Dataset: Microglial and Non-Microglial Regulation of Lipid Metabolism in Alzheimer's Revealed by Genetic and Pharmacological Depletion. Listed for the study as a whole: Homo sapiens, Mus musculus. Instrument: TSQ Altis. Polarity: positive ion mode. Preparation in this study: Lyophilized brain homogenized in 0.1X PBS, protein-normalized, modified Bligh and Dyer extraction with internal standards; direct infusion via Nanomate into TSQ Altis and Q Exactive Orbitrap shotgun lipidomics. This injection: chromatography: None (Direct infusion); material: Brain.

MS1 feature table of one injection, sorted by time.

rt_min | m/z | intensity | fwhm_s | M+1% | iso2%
0.87 | 654.3 | 3.5e5 | 10 | - | -
0.88 | 656.9 | 4.0e5 | 253 | - | -
0.88 | 992.6 | 2.9e5 | 6 | - | -
0.89 | 879.0 | 3.8e5 | 6 | - | -
0.89 | 872.8 | 3.4e5 | 8 | - | -
0.89 | 636.7 | 3.0e5 | 6 | - | -
0.89 | 596.1 | 3.0e5 | 5 | - | -
0.89 | 644.0 | 2.9e5 | 5 | - | -
0.90 | 823.9 | 4.1e5 | 3 | - | -
0.90 | 973.6 | 3.8e5 | 6 | - | -
0.90 | 885.9 | 3.6e5 | 5 | - | -
0.90 | 733.1 | 3.4e5 | 7 | - | -
0.90 | 655.0 | 3.1e5 | 4 | - | -
0.90 | 962.0 | 4.3e5 | 6 | - | -
0.90 | 558.4 | 4.2e5 | 17 | - | -
0.90 | 964.7 | 4.2e5 | 249 | - | -
0.90 | 956.9 | 4.1e5 | 262 | - | -
0.90 | 676.6 | 4.1e5 | 288 | - | -
0.90 | 970.8 | 4.0e5 | 253 | - | -
0.90 | 572.8 | 3.7e5 | 4 | - | -
0.90 | 608.2 | 3.3e5 | 4 | - | -
0.90 | 867.8 | 2.7e5 | 5 | - | -
0.91 | 591.1 | 3.8e5 | 7 | - | -
0.91 | 516.6 | 3.4e5 | 8 | - | -
0.91 | 568.4 | 3.2e5 | 13 | - | -
0.92 | 712.8 | 4.3e5 | 257 | - | -
0.92 | 911.0 | 4.1e5 | 275 | - | -
0.92 | 893.9 | 3.4e5 | 5 | - | -
0.93 | 709.6 | 4.0e5 | 256 | - | -
0.93 | 653.8 | 3.7e5 | 11 | - | -
0.93 | 559.6 | 3.6e5 | 7 | - | -
0.94 | 566.8 | 4.2e5 | 4 | - | -
0.94 | 948.6 | 4.2e5 | 251 | - | -
0.94 | 527.0 | 4.1e5 | 11 | - | -
0.94 | 598.6 | 4.0e5 | 8 | - | -
0.94 | 606.4 | 4.0e5 | 10 | - | -
0.94 | 626.7 | 3.9e5 | 265 | - | -
0.94 | 532.5 | 3.9e5 | 10 | - | -
0.94 | 675.8 | 3.8e5 | 247 | - | -
0.94 | 521.6 | 3.7e5 | 7 | - | -
0.94 | 564.6 | 3.5e5 | 8 | - | -
0.94 | 513.8 | 3.4e5 | 4 | - | -
0.95 | 534.8 | 3.9e5 | 10 | - | -
0.95 | 995.0 | 3.6e5 | 248 | - | -
0.95 | 552.4 | 3.6e5 | 8 | - | -
0.95 | 960.6 | 3.5e5 | 8 | - | -
0.95 | 565.8 | 3.5e5 | 7 | - | -
0.95 | 968.8 | 3.3e5 | 249 | - | -
0.95 | 500.4 | 3.3e5 | 12 | - | -
0.95 | 578.7 | 3.2e5 | 6 | - | -
0.95 | 581.9 | 3.2e5 | 5 | - | -
0.95 | 581.0 | 3.0e5 | 5 | - | -
0.95 | 983.9 | 2.5e5 | 4 | - | -
0.95 | 839.3 | 4.2e5 | 245 | - | -
0.95 | 627.0 | 4.2e5 | 254 | - | -
0.95 | 871.1 | 4.1e5 | 246 | - | -
0.95 | 511.5 | 4.1e5 | 18 | - | -
0.95 | 979.9 | 4.1e5 | 7 | - | -
0.95 | 673.2 | 4.0e5 | 245 | - | -
0.95 | 580.3 | 4.0e5 | 7 | - | -
0.95 | 954.8 | 4.0e5 | 4 | - | -
0.95 | 515.3 | 3.8e5 | 8 | - | -
0.95 | 560.5 | 3.7e5 | 12 | - | -
0.95 | 542.9 | 3.7e5 | 6 | - | -
0.95 | 593.8 | 3.6e5 | 8 | - | -
0.95 | 599.5 | 3.6e5 | 10 | - | -
0.95 | 601.9 | 3.5e5 | 6 | - | -
0.95 | 516.3 | 3.5e5 | 12 | - | -
0.95 | 665.5 | 3.2e5 | 5 | - | -
0.95 | 595.6 | 3.1e5 | 10 | - | -
0.95 | 557.3 | 2.6e5 | 5 | - | -
0.96 | 602.5 | 4.3e5 | 260 | - | -
0.96 | 555.2 | 4.2e5 | 3 | - | -
0.96 | 664.7 | 4.1e5 | 256 | - | -
0.96 | 562.9 | 4.1e5 | 5 | - | -
0.96 | 649.6 | 4.0e5 | 301 | - | -
0.96 | 533.6 | 3.8e5 | 12 | - | -
0.96 | 552.9 | 3.8e5 | 10 | - | -
0.96 | 577.4 | 3.8e5 | 12 | - | -
0.96 | 933.6 | 3.8e5 | 9 | - | -
0.96 | 746.1 | 3.8e5 | 259 | - | -
0.96 | 610.5 | 3.5e5 | 5 | - | -
0.96 | 652.0 | 3.5e5 | 246 | - | -
0.96 | 608.4 | 3.4e5 | 250 | - | -
0.96 | 609.1 | 3.1e5 | 249 | - | -
0.97 | 722.0 | 4.3e5 | 251 | - | -
0.97 | 622.9 | 3.9e5 | 11 | - | -
0.97 | 672.5 | 3.7e5 | 255 | - | -
0.97 | 628.9 | 3.6e5 | 266 | - | -
0.97 | 575.6 | 3.6e5 | 6 | - | -
0.97 | 638.8 | 3.5e5 | 4 | - | -
0.97 | 520.8 | 3.5e5 | 3 | - | -
0.97 | 621.6 | 3.3e5 | 253 | - | -
0.98 | 543.4 | 3.9e5 | 12 | - | -
0.98 | 889.0 | 3.8e5 | 4 | - | -
0.98 | 900.9 | 3.1e5 | 246 | - | -
0.98 | 577.9 | 3.1e5 | 4 | - | -
0.99 | 645.3 | 2.8e5 | 249 | - | -
0.99 | 624.0 | 2.5e5 | 246 | - | -
1.00 | 605.8 | 4.0e5 | 268 | - | -
1.00 | 675.3 | 3.9e5 | 281 | - | -
1.00 | 642.8 | 3.8e5 | 258 | - | -
1.00 | 703.8 | 2.9e5 | 248 | - | -
1.00 | 655.2 | 4.0e5 | 246 | - | -
1.00 | 926.4 | 4.0e5 | 263 | - | -
1.00 | 640.3 | 4.0e5 | 244 | - | -
1.00 | 891.8 | 3.4e5 | 248 | - | -
5.02 | 960.5 | 4.1e5 | 259 | - | -
5.02 | 956.4 | 3.8e5 | 276 | - | -
5.02 | 689.8 | 3.7e5 | 251 | - | -
5.02 | 933.2 | 3.5e5 | 243 | - | -
5.03 | 750.9 | 3.6e5 | 5 | - | -
5.03 | 609.7 | 3.3e5 | 253 | - | -
5.03 | 634.7 | 3.2e5 | 248 | - | -
5.03 | 939.8 | 3.1e5 | 247 | - | -
5.04 | 733.6 | 4.0e5 | 246 | - | -
5.04 | 875.9 | 3.9e5 | 255 | - | -
5.04 | 993.6 | 3.9e5 | 279 | - | -
5.04 | 727.4 | 3.8e5 | 286 | - | -
5.04 | 829.9 | 3.4e5 | 8 | - | -
5.06 | 949.5 | 4.2e5 | 251 | - | -
5.06 | 971.1 | 4.1e5 | 12 | - | -
5.06 | 916.9 | 4.0e5 | 262 | - | -
5.06 | 744.0 | 3.9e5 | 12 | - | -
5.06 | 691.6 | 3.7e5 | 252 | - | -
5.06 | 729.0 | 3.6e5 | 253 | - | -
5.06 | 853.1 | 3.5e5 | 245 | - | -
5.06 | 975.6 | 3.5e5 | 255 | - | -
5.06 | 838.8 | 3.3e5 | 5 | - | -
5.07 | 747.9 | 4.2e5 | 20 | - | -
5.07 | 964.0 | 4.1e5 | 25 | - | -
5.07 | 972.7 | 3.5e5 | 4 | - | -
5.07 | 706.7 | 3.4e5 | 8 | - | -
5.07 | 911.4 | 3.4e5 | 246 | - | -
5.07 | 800.9 | 3.3e5 | 6 | - | -
5.07 | 974.8 | 3.0e5 | 8 | - | -
5.08 | 947.8 | 4.1e5 | 10 | - | -
5.08 | 690.6 | 4.0e5 | 266 | - | -
5.08 | 757.0 | 3.9e5 | 6 | - | -
5.08 | 943.0 | 3.8e5 | 247 | - | -
5.08 | 938.0 | 3.5e5 | 252 | - | -
5.08 | 618.9 | 3.4e5 | 251 | - | -
5.08 | 684.3 | 3.2e5 | 8 | - | -
5.08 | 720.0 | 2.5e5 | 7 | - | -
5.10 | 933.6 | 3.9e5 | 249 | - | -
5.10 | 838.1 | 3.8e5 | 248 | - | -
5.10 | 917.5 | 3.7e5 | 24 | - | -
5.10 | 980.6 | 3.7e5 | 250 | - | -
5.10 | 984.1 | 3.4e5 | 3 | - | -
5.10 | 907.6 | 3.4e5 | 14 | - | -
5.10 | 653.9 | 3.2e5 | 22 | - | -
5.10 | 665.9 | 3.1e5 | 249 | - | -
5.11 | 880.9 | 4.1e5 | 250 | - | -
5.11 | 981.5 | 3.9e5 | 260 | - | -
5.11 | 698.9 | 3.8e5 | 14 | - | -
5.11 | 754.9 | 3.7e5 | 6 | - | -
5.11 | 913.2 | 3.6e5 | 5 | - | -
5.11 | 978.5 | 3.4e5 | 6 | - | -
5.11 | 957.4 | 3.3e5 | 5 | - | -
5.11 | 710.1 | 3.3e5 | 248 | - | -
5.11 | 624.3 | 2.9e5 | 257 | - | -
5.12 | 928.5 | 4.0e5 | 272 | - | -
5.12 | 697.9 | 3.8e5 | 17 | - | -
5.12 | 973.8 | 3.8e5 | 30 | - | -
5.12 | 922.9 | 3.2e5 | 5 | - | -
5.12 | 690.3 | 2.9e5 | 5 | - | -
5.12 | 670.1 | 2.6e5 | 6 | - | -
5.14 | 698.5 | 4.2e5 | 257 | - | -
5.14 | 844.8 | 4.1e5 | 260 | - | -
5.14 | 915.2 | 3.7e5 | 10 | - | -
5.14 | 908.9 | 3.5e5 | 259 | - | -
5.14 | 727.1 | 3.2e5 | 252 | - | -
5.15 | 962.5 | 4.3e5 | 10 | - | -
5.15 | 927.6 | 4.3e5 | 23 | - | -
5.15 | 685.7 | 3.8e5 | 13 | - | -
5.15 | 797.0 | 3.5e5 | 9 | - | -
5.15 | 852.0 | 3.3e5 | 7 | - | -
5.15 | 667.2 | 3.1e5 | 4 | - | -
5.16 | 861.0 | 4.3e5 | 7 | - | -
5.16 | 882.7 | 4.2e5 | 8 | - | -
5.16 | 899.0 | 3.8e5 | 17 | - | -
5.16 | 978.9 | 3.7e5 | 270 | - | -
5.16 | 625.3 | 3.4e5 | 284 | - | -
5.16 | 759.0 | 3.4e5 | 5 | - | -
5.18 | 753.9 | 4.2e5 | 6 | - | -
5.18 | 653.2 | 3.9e5 | 268 | - | -
5.18 | 932.6 | 3.8e5 | 26 | - | -
5.18 | 904.8 | 3.5e5 | 6 | - | -
5.18 | 888.9 | 3.3e5 | 9 | - | -
5.18 | 642.4 | 3.2e5 | 8 | - | -
5.18 | 675.6 | 3.1e5 | 10 | - | -
5.19 | 899.8 | 4.2e5 | 17 | - | -
5.19 | 930.7 | 4.0e5 | 5 | - | -
5.19 | 989.8 | 4.0e5 | 10 | - | -
5.19 | 729.7 | 3.6e5 | 6 | - | -
5.19 | 618.6 | 3.3e5 | 18 | - | -
5.19 | 614.4 | 3.0e5 | 252 | - | -
5.19 | 717.9 | 3.0e5 | 253 | - | -
5.20 | 921.6 | 3.6e5 | 12 | - | -
5.20 | 728.7 | 3.6e5 | 18 | - | -
5.20 | 968.6 | 3.5e5 | 257 | - | -
5.20 | 857.9 | 3.4e5 | 16 | - | -
5.20 | 608.3 | 3.4e5 | 8 | - | -
5.20 | 960.1 | 3.3e5 | 13 | - | -
5.20 | 982.1 | 3.2e5 | 6 | - | -
5.22 | 734.9 | 4.1e5 | 8 | - | -
5.22 | 875.2 | 4.0e5 | 265 | - | -
5.22 | 654.8 | 3.8e5 | 20 | - | -
5.22 | 733.5 | 3.8e5 | 14 | - | -
5.22 | 601.7 | 3.5e5 | 13 | - | -
5.22 | 615.5 | 2.9e5 | 10 | - | -
5.23 | 636.7 | 3.9e5 | 8 | - | -
5.23 | 717.6 | 3.2e5 | 11 | - | -
5.23 | 925.9 | 3.2e5 | 15 | - | -
5.23 | 607.8 | 3.0e5 | 259 | - | -
5.23 | 684.0 | 2.9e5 | 15 | - | -
5.24 | 868.9 | 4.2e5 | 16 | - | -
5.24 | 726.1 | 4.0e5 | 19 | - | -
5.24 | 711.7 | 3.8e5 | 23 | - | -
5.24 | 706.9 | 3.7e5 | 10 | - | -
5.24 | 838.9 | 3.4e5 | 6 | - | -
5.24 | 703.1 | 3.3e5 | 18 | - | -
5.24 | 649.0 | 3.2e5 | 6 | - | -
5.26 | 827.8 | 4.3e5 | 10 | - | -
5.26 | 721.0 | 4.1e5 | 27 | - | -
5.26 | 716.6 | 3.8e5 | 11 | - | -
5.26 | 984.6 | 3.7e5 | 257 | - | -
5.26 | 683.3 | 3.3e5 | 14 | - | -
5.26 | 637.9 | 3.3e5 | 6 | - | -
5.26 | 732.0 | 3.1e5 | 7 | - | -
5.26 | 956.7 | 3.0e5 | 6 | - | -
5.27 | 998.8 | 3.9e5 | 15 | - | -
5.27 | 648.4 | 3.8e5 | 7 | - | -
5.27 | 975.9 | 3.7e5 | 38 | - | -
5.27 | 668.5 | 3.5e5 | 17 | - | -
5.27 | 958.1 | 3.2e5 | 8 | - | -
5.27 | 671.1 | 2.8e5 | 13 | - | -
5.28 | 815.1 | 4.3e5 | 8 | - | -
5.28 | 729.4 | 3.7e5 | 6 | - | -
5.28 | 613.5 | 3.7e5 | 20 | - | -
5.28 | 626.4 | 2.5e5 | 6 | - | -
5.30 | 963.0 | 4.1e5 | 19 | - | -
5.30 | 938.7 | 3.7e5 | 5 | - | -
5.30 | 642.3 | 3.7e5 | 34 | - | -
5.30 | 843.0 | 3.6e5 | 10 | 70 | -
5.30 | 928.0 | 3.4e5 | 12 | - | -
5.30 | 923.2 | 3.4e5 | 16 | - | -
5.30 | 911.8 | 3.4e5 | 22 | - | -
5.30 | 968.2 | 3.3e5 | 6 | - | -
5.30 | 629.6 | 3.3e5 | 6 | - | -
5.30 | 641.8 | 3.2e5 | 9 | - | -
5.30 | 715.9 | 3.1e5 | 9 | - | -
5.30 | 644.2 | 3.0e5 | 9 | - | -
5.30 | 921.2 | 2.8e5 | 6 | - | -
5.31 | 940.4 | 4.2e5 | 273 | - | -
5.31 | 987.3 | 3.7e5 | 281 | - | -
5.31 | 885.9 | 3.6e5 | 18 | - | -
5.31 | 872.2 | 3.5e5 | 6 | - | -
5.31 | 726.9 | 3.2e5 | 19 | - | -
5.31 | 745.0 | 3.1e5 | 11 | - | -
5.32 | 704.4 | 4.2e5 | 15 | - | -
5.32 | 909.2 | 3.9e5 | 14 | - | -
5.32 | 997.1 | 3.9e5 | 19 | - | -
5.32 | 874.0 | 3.8e5 | 26 | - | -
5.32 | 600.9 | 3.6e5 | 31 | - | -
5.32 | 627.1 | 3.6e5 | 6 | - | -
5.32 | 657.9 | 3.2e5 | 6 | - | -
5.32 | 620.0 | 2.9e5 | 11 | - | -
5.32 | 615.1 | 2.8e5 | 4 | - | -
5.32 | 689.9 | 2.6e5 | 8 | - | -
5.34 | 977.7 | 4.1e5 | 36 | - | -
5.34 | 882.3 | 4.1e5 | 25 | - | -
5.34 | 937.9 | 3.9e5 | 22 | - | -
5.34 | 945.9 | 3.8e5 | 22 | - | -
5.34 | 985.8 | 3.7e5 | 26 | - | -
5.34 | 661.3 | 3.7e5 | 36 | - | -
5.34 | 643.7 | 3.4e5 | 6 | - | -
5.34 | 664.9 | 3.3e5 | 30 | - | -
5.34 | 665.9 | 3.1e5 | 10 | - | -
5.35 | 638.9 | 3.9e5 | 21 | - | -
5.35 | 895.9 | 3.4e5 | 9 | - | -
5.35 | 628.4 | 3.4e5 | 34 | - | -
5.35 | 729.8 | 3.3e5 | 11 | - | -
5.35 | 960.2 | 3.3e5 | 6 | - | -
5.35 | 914.0 | 3.0e5 | 5 | - | -
5.36 | 924.5 | 4.2e5 | 26 | - | -
5.36 | 704.9 | 4.1e5 | 3 | - | -
5.36 | 959.5 | 4.1e5 | 15 | - | -
5.36 | 929.4 | 4.0e5 | 14 | - | -
5.36 | 902.2 | 4.0e5 | 267 | - | -
5.36 | 968.8 | 3.8e5 | 26 | - | -
5.36 | 646.6 | 3.8e5 | 11 | - | -
5.36 | 951.9 | 3.7e5 | 13 | - | -
5.36 | 874.9 | 3.7e5 | 10 | - | -
5.36 | 708.8 | 3.7e5 | 11 | - | -
5.36 | 648.6 | 3.7e5 | 10 | - | -
5.36 | 635.0 | 3.0e5 | 6 | - | -
5.36 | 619.6 | 2.9e5 | 18 | - | -
5.38 | 984.0 | 4.2e5 | 14 | - | -
5.38 | 911.3 | 4.1e5 | 32 | - | -
5.38 | 954.6 | 4.0e5 | 56 | - | -
5.38 | 878.1 | 4.0e5 | 18 | - | -
5.38 | 900.3 | 3.9e5 | 15 | - | -
5.38 | 967.9 | 3.9e5 | 12 | - | -
5.38 | 617.4 | 3.7e5 | 19 | - | -
5.38 | 731.0 | 3.1e5 | 11 | - | -
5.39 | 972.9 | 4.2e5 | 38 | - | -
5.39 | 602.8 | 4.0e5 | 17 | - | -
5.39 | 650.0 | 4.0e5 | 12 | - | -
5.39 | 910.1 | 3.9e5 | 271 | - | -
5.39 | 921.4 | 3.9e5 | 18 | - | -
5.39 | 990.6 | 3.7e5 | 272 | - | -
5.39 | 983.1 | 3.7e5 | 14 | - | -
5.39 | 715.0 | 3.5e5 | 26 | - | -
5.39 | 743.8 | 3.5e5 | 6 | - | -
5.39 | 897.2 | 3.3e5 | 8 | - | -
5.39 | 897.9 | 3.1e5 | 11 | - | -
5.39 | 749.8 | 2.8e5 | 8 | - | -
5.39 | 686.1 | 2.8e5 | 11 | - | -
5.40 | 756.1 | 4.3e5 | 11 | - | -
5.40 | 886.6 | 4.2e5 | 24 | - | -
5.40 | 890.7 | 4.1e5 | 12 | - | -
5.40 | 949.4 | 3.8e5 | 8 | - | -
5.40 | 986.6 | 3.8e5 | 31 | - | -
5.40 | 698.9 | 3.7e5 | 10 | - | -
5.40 | 661.7 | 3.7e5 | 272 | - | -
5.40 | 678.7 | 3.6e5 | 7 | - | -
5.40 | 640.2 | 3.6e5 | 23 | - | -
5.40 | 642.8 | 3.5e5 | 8 | - | -
5.40 | 635.7 | 3.4e5 | 7 | - | -
5.40 | 614.3 | 3.3e5 | 20 | - | -
5.40 | 626.2 | 2.8e5 | 18 | - | -
5.40 | 632.1 | 2.7e5 | 10 | - | -
5.42 | 761.7 | 4.1e5 | 6 | - | -
5.42 | 998.5 | 3.9e5 | 7 | - | -
5.42 | 615.4 | 3.9e5 | 29 | - | -
5.42 | 634.7 | 3.8e5 | 19 | - | -
5.42 | 925.0 | 3.8e5 | 7 | 91 | -
5.42 | 890.1 | 3.6e5 | 4 | - | -
5.42 | 988.2 | 3.6e5 | 30 | - | -
5.42 | 934.0 | 3.4e5 | 7 | - | -
5.42 | 971.9 | 3.3e5 | 10 | - | -
5.42 | 687.5 | 3.3e5 | 21 | - | -
5.43 | 888.6 | 4.3e5 | 24 | - | -
5.43 | 932.1 | 4.2e5 | 271 | - | -
5.43 | 826.8 | 4.2e5 | 11 | - | -
5.43 | 915.0 | 4.1e5 | 7 | - | -
5.43 | 877.5 | 4.0e5 | 34 | - | -
5.43 | 917.7 | 3.9e5 | 12 | - | -
5.43 | 610.4 | 3.8e5 | 30 | - | -
5.43 | 995.1 | 3.7e5 | 19 | - | -
5.43 | 727.7 | 3.3e5 | 11 | - | -
5.44 | 874.5 | 4.3e5 | 10 | - | -
5.44 | 948.5 | 4.3e5 | 44 | - | -
5.44 | 647.7 | 4.0e5 | 10 | - | -
5.44 | 859.4 | 3.9e5 | 18 | - | -
5.44 | 918.8 | 3.7e5 | 11 | - | -
5.44 | 730.6 | 3.4e5 | 6 | - | -
5.44 | 857.6 | 3.3e5 | 5 | - | -
5.44 | 997.5 | 3.2e5 | 4 | - | -
5.44 | 627.9 | 3.0e5 | 22 | - | -
5.44 | 606.0 | 2.7e5 | 10 | - | -
5.46 | 757.2 | 4.1e5 | 9 | - | -
5.46 | 989.9 | 4.0e5 | 16 | - | -
5.46 | 614.7 | 3.7e5 | 9 | - | -
5.46 | 934.7 | 3.6e5 | 10 | - | -
5.46 | 611.9 | 3.5e5 | 279 | - | -
5.46 | 989.0 | 3.4e5 | 13 | - | -
5.46 | 668.0 | 3.2e5 | 15 | - | -
5.46 | 699.6 | 2.9e5 | 9 | - | -
5.46 | 705.1 | 2.5e5 | 3 | - | -
5.47 | 690.9 | 4.3e5 | 23 | - | -
5.47 | 688.8 | 4.3e5 | 13 | - | -
5.47 | 662.0 | 3.8e5 | 18 | - | -
5.47 | 992.1 | 3.7e5 | 30 | - | -
5.48 | 625.1 | 3.5e5 | 6 | - | -
5.48 | 606.5 | 3.5e5 | 40 | - | -
5.48 | 636.0 | 3.3e5 | 14 | - | -
5.50 | 936.8 | 4.3e5 | 20 | - | -
5.50 | 733.8 | 3.6e5 | 21 | - | -
5.50 | 651.1 | 3.2e5 | 3 | - | -
5.51 | 942.6 | 4.2e5 | 36 | - | -
5.51 | 975.4 | 4.0e5 | 62 | - | -
5.51 | 716.8 | 3.9e5 | 5 | - | -
5.51 | 712.0 | 3.2e5 | 8 | - | -
5.51 | 622.5 | 2.7e5 | 10 | - | -
5.52 | 764.9 | 4.2e5 | 5 | - | -
5.52 | 848.8 | 4.2e5 | 10 | - | -
5.52 | 770.1 | 4.1e5 | 6 | - | -
5.52 | 846.0 | 4.1e5 | 10 | - | -
5.52 | 845.0 | 3.9e5 | 10 | - | -
5.52 | 652.8 | 3.9e5 | 24 | - | -
5.52 | 928.8 | 3.7e5 | 32 | - | -
5.52 | 689.1 | 3.7e5 | 22 | - | -
5.52 | 710.0 | 3.6e5 | 7 | - | -
5.52 | 900.1 | 3.4e5 | 12 | - | -
5.52 | 624.4 | 2.3e5 | 6 | - | -
5.54 | 931.2 | 4.1e5 | 319 | 86 | -
5.54 | 984.5 | 4.1e5 | 30 | - | -
5.54 | 935.2 | 4.0e5 | 15 | - | -
